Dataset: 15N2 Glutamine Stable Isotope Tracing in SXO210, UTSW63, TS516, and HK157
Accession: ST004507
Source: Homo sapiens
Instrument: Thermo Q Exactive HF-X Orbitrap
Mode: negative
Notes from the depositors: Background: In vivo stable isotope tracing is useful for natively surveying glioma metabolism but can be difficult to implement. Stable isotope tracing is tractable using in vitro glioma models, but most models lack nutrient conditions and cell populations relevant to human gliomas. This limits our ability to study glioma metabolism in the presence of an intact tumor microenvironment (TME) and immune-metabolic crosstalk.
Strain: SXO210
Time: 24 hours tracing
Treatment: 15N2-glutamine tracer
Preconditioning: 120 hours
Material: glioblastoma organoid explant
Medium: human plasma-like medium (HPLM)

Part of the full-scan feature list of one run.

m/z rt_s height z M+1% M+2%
187.134 137 3.8e5 - - -
473.145 137 3.4e5 - - -
391.285 137 2.9e5 - - -
161.035 137 2.2e5 - - -
179.035 137 2.2e5 - - -
86.025 137 1.6e5 - - -
280.149 137 1.5e5 - - -
231.123 137 1.4e5 - - -
247.072 137 1.3e5 - - -
248.085 137 1.2e5 - - -
189.113 137 1.1e5 - - -
172.142 137 8.1e4 - - -
204.124 138 6.8e5 - - -
241.084 138 6.3e5 - - -
313.129 138 3.9e5 - - -
225.203 138 3.8e5 - - -
135.947 138 3.2e5 - - -
224.165 138 3.1e5 - - -
184.991 138 3.0e5 - - -
257.006 138 2.8e5 - - -
199.090 138 2.5e5 - - -
144.992 138 2.4e5 - - -
192.082 138 2.3e5 - - -
168.030 138 2.1e5 - - -
264.124 138 2.1e5 - - -
234.064 138 2.1e5 - - -
248.006 138 1.4e5 - - -
95.985 138 9.8e4 - - -
118.927 138 9.5e4 - - -
95.025 139 6.1e5 - - -
123.056 139 4.1e5 - - -
197.030 139 2.6e5 - - -
133.087 139 2.3e5 - - -
116.035 139 2.0e5 - - -
336.226 139 1.6e5 - - -
341.281 139 1.6e5 - - -
135.045 139 1.4e5 - - -
328.155 139 1.4e5 - - -
371.243 139 1.4e5 - - -
142.051 139 1.3e5 - - -
307.195 139 8.8e4 - - -
102.056 140 1.6e5 - - -
670.461 140 1.3e5 - - -
105.019 140 1.2e5 - - -
321.220 142 6.9e5 - - -
296.036 142 1.9e5 - - -
127.015 142 1.3e5 - - -
267.087 142 1.3e5 - - -
80.012 143 2.5e5 - - -
168.019 143 1.7e5 - - -
76.982 143 1.6e5 - - -
104.017 143 1.5e5 - - -
169.017 143 1.4e5 - - -
116.959 143 1.4e5 - - -
105.936 143 1.1e5 - - -
220.944 143 8.2e4 - - -
89.044 143 8.1e4 - - -
135.975 144 2.6e5 - - -
80.965 144 1.4e5 - - -
111.009 144 1.3e5 - - -
224.093 144 1.3e5 - - -
256.091 144 1.2e5 - - -
152.071 144 1.2e5 - - -
352.997 144 1.0e5 - - -
258.921 145 2.8e5 - - -
141.092 145 9.4e4 - - -
257.925 145 8.3e4 - - -
231.087 145 7.9e4 - - -
144.975 146 2.4e5 - - -
454.317 146 1.6e5 - - -
104.004 146 1.0e5 - - -
206.047 147 2.5e5 - - -
166.040 147 1.8e5 - - -
127.040 147 1.1e5 - - -
159.894 147 1.0e5 - - -
208.958 147 7.7e4 - - -
150.002 148 1.8e5 - - -
374.044 148 1.4e5 - - -
322.223 148 1.0e5 - - -
240.969 148 7.3e4 - - -
270.880 148 6.7e4 - - -
188.939 150 1.7e5 - - -
151.903 150 1.7e5 - - -
84.009 150 1.3e5 - - -
109.041 150 1.2e5 - - -
179.014 150 9.3e4 - - -
284.096 150 8.8e4 - - -
83.025 151 3.8e5 - - -
249.032 151 3.2e5 - - -
198.954 151 2.6e5 - - -
200.912 151 1.4e5 - - -
209.154 151 9.5e4 - - -
113.952 151 7.6e4 - - -
184.061 151 7.1e4 - - -
134.973 152 6.2e5 - - -
172.998 152 2.0e5 - - -
84.991 152 1.6e5 - - -
178.054 152 1.5e5 - - -
330.919 152 1.2e5 - - -
270.935 152 1.1e5 - - -
196.900 152 1.1e5 - - -
292.891 152 1.1e5 - - -
145.983 152 1.1e5 - - -
301.023 152 1.0e5 - - -
367.358 152 6.4e4 - - -
152.939 153 1.3e5 - - -
170.101 153 1.1e5 - - -
283.352 153 7.0e4 - - -
250.036 154 1.2e5 - - -
141.056 154 6.6e4 - - -
196.065 155 4.1e5 - - -
134.865 155 1.5e5 - - -
112.052 155 1.4e5 - - -
186.933 155 1.3e5 - - -
327.191 155 1.1e5 - - -
202.975 155 1.0e5 - - -
123.904 155 7.8e4 - - -
126.031 155 7.5e4 - - -
125.024 155 7.3e4 - - -
326.851 155 6.5e4 - - -
135.948 156 1.5e5 - - -
105.019 156 1.0e5 - - -
254.907 156 9.4e4 - - -
155.006 156 7.6e4 - - -
97.978 156 7.2e4 - - -
160.869 158 1.2e5 - - -
243.087 158 1.1e5 - - -
265.161 158 1.1e5 - - -
71.014 158 1.1e5 - - -
116.080 158 7.4e4 - - -
473.145 158 7.2e4 - - -
167.057 159 4.7e5 - - -
79.957 159 3.3e5 - - -
98.949 159 2.5e5 - - -
133.992 159 2.2e5 - - -
155.037 159 1.6e5 - - -
209.095 159 1.3e5 - - -
244.183 159 1.3e5 - - -
166.094 159 1.0e5 - - -
162.956 159 7.4e4 - - -
83.025 160 5.1e5 - - -
178.963 160 1.6e5 - - -
116.972 160 1.3e5 - - -
122.035 160 7.5e4 - - -
215.056 160 7.4e4 - - -
101.080 160 7.0e4 - - -
167.026 160 6.7e4 - - -
220.887 161 2.6e5 - - -
254.961 161 1.7e5 - - -
100.946 161 1.0e5 - - -
213.044 161 9.7e4 - - -
269.139 161 9.1e4 - - -
238.901 161 8.9e4 - - -
153.030 161 8.7e4 - - -
240.059 161 8.4e4 - - -
460.169 161 7.9e4 - - -
300.134 162 1.1e5 - - -
141.923 162 8.8e4 - - -
240.970 162 6.7e4 - - -
573.328 162 6.0e4 - - -
246.057 163 5.3e5 - - -
173.957 163 4.6e5 - - -
139.975 163 2.2e5 - - -
105.019 163 1.1e5 - - -
137.996 163 1.0e5 - - -
135.029 163 9.6e4 - - -
272.097 163 9.4e4 - - -
303.028 163 8.4e4 - - -
119.001 163 8.3e4 - - -
176.056 163 6.3e4 - - -
288.058 164 1.9e5 - - -
117.056 164 1.3e5 - - -
224.013 164 1.3e5 - - -
172.106 164 1.1e5 - - -
359.190 164 9.1e4 - - -
270.880 164 8.5e4 - - -
84.009 164 7.6e4 - - -
166.044 164 5.9e4 - - -
203.129 166 9.5e4 - - -
108.902 166 9.5e4 - - -
134.047 166 8.1e4 - - -
325.166 166 7.9e4 - - -
165.055 167 4.4e5 - - -
100.004 167 1.3e5 - - -
353.216 167 1.2e5 - - -
337.236 167 1.0e5 - - -
310.174 167 9.3e4 - - -
172.061 167 7.5e4 - - -
150.002 167 6.1e4 - - -
282.252 168 1.4e5 - - -
137.910 168 1.2e5 - - -
74.962 168 1.1e5 - - -
80.917 168 1.1e5 - - -
174.962 168 9.4e4 - - -
101.058 168 7.6e4 - - -
244.985 168 7.2e4 - - -
225.204 169 2.9e5 - - -
188.951 169 1.3e5 - - -
127.001 169 1.2e5 - - -
207.066 169 1.1e5 - - -
